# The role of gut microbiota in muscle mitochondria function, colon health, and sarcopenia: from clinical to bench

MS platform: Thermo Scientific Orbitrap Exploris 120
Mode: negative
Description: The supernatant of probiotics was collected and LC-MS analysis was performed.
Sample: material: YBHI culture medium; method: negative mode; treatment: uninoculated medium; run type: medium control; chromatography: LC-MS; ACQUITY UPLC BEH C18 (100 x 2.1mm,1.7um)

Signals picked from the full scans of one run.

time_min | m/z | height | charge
4.33 | 582.8 | 2.1e5 | -
4.33 | 702.8 | 1.7e5 | -
4.33 | 780.3 | 1.6e5 | -
4.33 | 145.0 | 1.5e5 | -
4.33 | 489.2 | 1.4e5 | -
4.34 | 476.2 | 1.9e6 | -
4.34 | 691.2 | 1.4e6 | 1
4.34 | 265.1 | 8.1e5 | -
4.34 | 345.2 | 5.8e5 | -
4.34 | 514.2 | 5.3e5 | -
4.34 | 487.2 | 4.6e5 | -
4.34 | 235.0 | 3.8e5 | -
4.34 | 515.2 | 3.5e5 | -
4.34 | 425.1 | 3.3e5 | -
4.34 | 648.2 | 3.0e5 | -
4.34 | 318.1 | 2.8e5 | -
4.34 | 574.2 | 2.6e5 | -
4.34 | 270.2 | 2.4e5 | -
4.34 | 389.7 | 2.4e5 | -
4.34 | 458.2 | 2.3e5 | -
4.34 | 352.2 | 1.9e5 | -
4.34 | 384.7 | 1.8e5 | -
4.34 | 345.6 | 1.8e5 | -
4.34 | 611.2 | 1.5e5 | -
4.35 | 433.2 | 2.1e6 | 1
4.35 | 461.1 | 1.1e6 | 1
4.35 | 247.0 | 6.7e5 | -
4.35 | 444.2 | 6.5e5 | -
4.35 | 460.2 | 4.5e5 | -
4.35 | 563.2 | 4.0e5 | -
4.35 | 484.2 | 3.3e5 | -
4.35 | 378.2 | 3.2e5 | -
4.35 | 560.2 | 3.2e5 | -
4.35 | 736.8 | 2.2e5 | -
4.35 | 489.2 | 2.1e5 | -
4.35 | 288.1 | 2.0e5 | -
4.35 | 478.0 | 1.8e5 | -
4.35 | 541.2 | 1.7e5 | 1
4.35 | 295.0 | 1.6e5 | -
4.35 | 526.2 | 1.5e5 | -
4.37 | 734.3 | 3.1e6 | 1
4.37 | 372.7 | 1.5e6 | -
4.37 | 258.1 | 1.5e6 | -
4.37 | 746.4 | 1.5e6 | 1
4.37 | 117.0 | 1.5e6 | -
4.37 | 383.0 | 1.3e6 | -
4.37 | 373.2 | 7.7e5 | -
4.37 | 477.5 | 7.1e5 | -
4.37 | 189.0 | 6.8e5 | -
4.37 | 260.1 | 6.1e5 | -
4.37 | 314.0 | 6.0e5 | -
4.37 | 629.1 | 4.7e5 | -
4.37 | 361.2 | 4.4e5 | -
4.37 | 73.0 | 3.3e5 | -
4.37 | 229.0 | 3.1e5 | -
4.37 | 729.4 | 2.1e5 | -
4.37 | 419.1 | 1.8e5 | -
4.37 | 768.3 | 1.8e5 | -
4.37 | 610.3 | 1.5e5 | -
4.38 | 245.1 | 1.7e6 | -
4.38 | 615.2 | 5.9e5 | -
4.38 | 241.1 | 5.2e5 | -
4.38 | 421.2 | 4.3e5 | -
4.38 | 488.6 | 3.4e5 | -
4.38 | 728.9 | 3.2e5 | 1
4.38 | 479.1 | 3.1e5 | -
4.38 | 651.1 | 2.8e5 | -
4.38 | 421.7 | 1.8e5 | -
4.39 | 197.0 | 3.0e6 | -
4.39 | 87.0 | 1.7e6 | -
4.39 | 202.1 | 1.4e6 | -
4.39 | 273.2 | 7.9e5 | -
4.39 | 282.2 | 7.9e5 | -
4.39 | 391.0 | 4.9e5 | -
4.39 | 155.0 | 4.7e5 | -
4.39 | 549.3 | 4.1e5 | -
4.39 | 217.1 | 3.7e5 | -
4.39 | 338.1 | 3.0e5 | -
4.39 | 597.8 | 2.9e5 | -
4.39 | 711.3 | 2.6e5 | -
4.39 | 549.8 | 2.2e5 | -
4.39 | 711.9 | 1.9e5 | -
4.39 | 379.1 | 1.9e5 | -
4.39 | 383.2 | 1.7e5 | -
4.39 | 418.7 | 1.7e5 | -
4.39 | 535.7 | 1.7e5 | -
4.40 | 645.2 | 3.1e6 | 1
4.40 | 407.0 | 1.2e6 | 1
4.40 | 296.0 | 8.3e5 | -
4.40 | 391.0 | 6.0e5 | -
4.40 | 85.0 | 5.0e5 | -
4.40 | 625.2 | 3.7e5 | -
4.40 | 335.1 | 3.1e5 | -
4.40 | 211.0 | 2.9e5 | -
4.40 | 395.1 | 2.8e5 | -
4.40 | 217.0 | 2.6e5 | -
4.40 | 537.7 | 2.5e5 | -
4.40 | 380.1 | 2.4e5 | -
4.40 | 439.1 | 2.0e5 | -
4.40 | 622.6 | 1.6e5 | -
4.41 | 292.9 | 7.9e5 | -
4.41 | 174.9 | 7.6e5 | -
4.41 | 457.0 | 4.7e5 | -
4.41 | 410.7 | 4.0e5 | -
4.41 | 314.9 | 3.9e5 | -
4.41 | 590.3 | 3.4e5 | 1
4.41 | 485.2 | 2.8e5 | -
4.41 | 590.7 | 2.8e5 | -
4.41 | 571.2 | 2.2e5 | -
4.41 | 185.0 | 2.2e5 | -
4.41 | 538.2 | 1.8e5 | -
4.41 | 508.6 | 1.8e5 | -
4.41 | 588.8 | 1.6e5 | -
4.41 | 485.7 | 1.5e5 | -
4.42 | 597.2 | 1.0e6 | 1
4.42 | 402.2 | 7.8e5 | -
4.42 | 636.2 | 4.3e5 | 1
4.42 | 158.9 | 4.2e5 | -
4.42 | 251.6 | 2.5e5 | -
4.42 | 643.2 | 2.4e5 | -
4.42 | 298.0 | 2.0e5 | -
4.42 | 453.7 | 2.0e5 | -
4.42 | 313.5 | 1.8e5 | -
4.43 | 672.2 | 1.4e6 | -
4.43 | 335.6 | 9.5e5 | -
4.43 | 816.3 | 7.1e5 | 1
4.43 | 816.8 | 4.8e5 | -
4.43 | 770.2 | 3.8e5 | -
4.43 | 561.2 | 3.8e5 | -
4.43 | 628.1 | 3.2e5 | -
4.43 | 99.0 | 2.8e5 | -
4.43 | 522.7 | 2.3e5 | -
4.43 | 408.2 | 1.9e5 | -
4.43 | 412.9 | 1.9e5 | -
4.43 | 660.3 | 1.8e5 | -
4.43 | 515.7 | 1.5e5 | -
4.44 | 604.2 | 1.7e6 | 1
4.44 | 389.1 | 1.6e6 | 1
4.44 | 433.1 | 1.2e6 | -
4.44 | 429.7 | 9.5e5 | -
4.44 | 596.2 | 6.9e5 | -
4.44 | 477.1 | 5.5e5 | -
4.44 | 430.2 | 5.3e5 | 1
4.44 | 617.2 | 4.8e5 | -
4.44 | 259.1 | 4.1e5 | -
4.44 | 308.1 | 3.8e5 | -
4.44 | 860.4 | 2.6e5 | 1
4.45 | 647.8 | 5.1e5 | 1
4.45 | 596.7 | 4.4e5 | -
4.45 | 461.1 | 4.0e5 | -
4.45 | 333.1 | 3.4e5 | -
4.45 | 524.7 | 3.1e5 | -
4.45 | 417.2 | 3.1e5 | -
4.45 | 519.7 | 2.5e5 | -
4.45 | 1095.5 | 2.3e5 | -
4.45 | 611.1 | 2.0e5 | -
4.45 | 449.2 | 1.9e5 | -
4.45 | 521.2 | 1.6e5 | -
4.45 | 388.2 | 1.6e5 | -
4.45 | 405.7 | 1.5e5 | -
4.45 | 728.3 | 1.5e5 | -
4.47 | 601.8 | 7.7e5 | -
4.47 | 473.1 | 7.5e5 | -
4.47 | 161.0 | 5.6e5 | -
4.47 | 567.2 | 5.0e5 | -
4.47 | 648.3 | 4.3e5 | 1
4.47 | 341.1 | 4.0e5 | -
4.47 | 567.7 | 3.3e5 | -
4.47 | 357.1 | 3.0e5 | -
4.47 | 283.3 | 2.9e5 | -
4.47 | 393.2 | 2.5e5 | -
4.47 | 489.2 | 2.4e5 | -
4.47 | 647.2 | 2.4e5 | -
4.47 | 737.3 | 2.1e5 | -
4.47 | 490.7 | 1.9e5 | -
4.47 | 580.2 | 1.7e5 | -
4.47 | 525.2 | 1.6e5 | -
4.47 | 264.1 | 1.6e5 | -
4.47 | 658.2 | 1.5e5 | -
4.48 | 425.1 | 3.0e6 | 1
4.48 | 503.2 | 2.0e6 | -
4.48 | 601.1 | 1.5e6 | 1
4.48 | 423.1 | 4.3e5 | -
4.48 | 436.2 | 4.2e5 | -
4.48 | 437.1 | 3.6e5 | -
4.48 | 275.1 | 3.0e5 | -
4.48 | 497.1 | 2.8e5 | -
4.48 | 475.2 | 2.7e5 | -
4.48 | 699.1 | 2.3e5 | -
4.48 | 497.6 | 1.8e5 | -
4.48 | 442.7 | 1.5e5 | -
4.49 | 255.2 | 5.4e5 | -
4.49 | 203.1 | 4.3e5 | -
4.49 | 442.2 | 3.8e5 | -
4.49 | 517.2 | 3.8e5 | -
4.49 | 307.2 | 3.2e5 | -
4.49 | 509.2 | 3.1e5 | -
4.49 | 577.2 | 2.5e5 | -
4.49 | 523.1 | 2.4e5 | -
4.49 | 615.2 | 1.9e5 | -
